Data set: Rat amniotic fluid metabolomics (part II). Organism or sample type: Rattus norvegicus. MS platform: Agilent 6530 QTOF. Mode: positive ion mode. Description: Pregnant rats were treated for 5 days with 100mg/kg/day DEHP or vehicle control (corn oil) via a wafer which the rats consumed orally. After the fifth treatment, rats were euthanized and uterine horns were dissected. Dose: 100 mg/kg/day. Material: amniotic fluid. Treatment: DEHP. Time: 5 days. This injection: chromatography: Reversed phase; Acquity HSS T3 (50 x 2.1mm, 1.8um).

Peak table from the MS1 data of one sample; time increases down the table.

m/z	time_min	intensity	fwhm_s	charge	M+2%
182.971	26.68	3.9e3	25	-	-
214.981	26.69	2.2e3	4	-	-
239.149	26.69	1.8e3	19	-	-
286.930	26.69	1.7e3	21	-	-
691.531	26.70	3.0e3	7	-	-
337.235	26.70	1.8e3	4	-	-
272.945	26.72	3.4e3	5	-	-
171.101	26.72	1.7e3	4	-	-
395.223	26.72	1.7e3	27	-	-
144.065	26.73	3.0e3	8	-	-
229.941	26.73	2.7e3	14	-	-
290.930	26.73	2.2e3	15	-	-
142.031	26.73	1.9e3	10	-	-
290.933	26.74	1.9e3	12	-	-
393.296	26.74	1.8e3	69	-	-
850.687	26.75	1.7e3	15	1	-
427.321	26.76	1.7e3	5	-	-
295.195	26.77	3.0e3	22	-	-
168.014	26.77	1.9e3	10	-	-
147.956	26.79	3.5e3	15	-	-
117.957	26.79	2.5e3	12	-	-
309.206	26.80	3.0e3	4	-	-
210.008	26.80	1.8e3	53	-	-
925.732	26.81	1.8e3	5	-	-
204.889	26.81	1.7e3	58	-	-
370.353	26.81	1.7e3	9	-	-
151.035	26.81	1.7e3	27	-	-
649.517	26.83	1.9e3	7	1	-
270.935	26.84	2.6e3	21	-	-
330.251	26.87	3.2e3	7	2	-
763.179	26.87	2.8e3	7	1	58
337.236	26.87	1.7e3	10	-	-
182.973	26.89	3.5e3	5	-	-
136.065	26.89	1.8e3	7	-	-
414.316	26.90	2.2e3	9	-	-
393.298	26.90	1.7e3	17	-	-
342.250	26.92	2.5e3	7	2	-
128.982	26.92	2.0e3	7	-	-
168.017	26.92	1.8e3	5	-	-
255.941	26.92	1.7e3	5	-	-
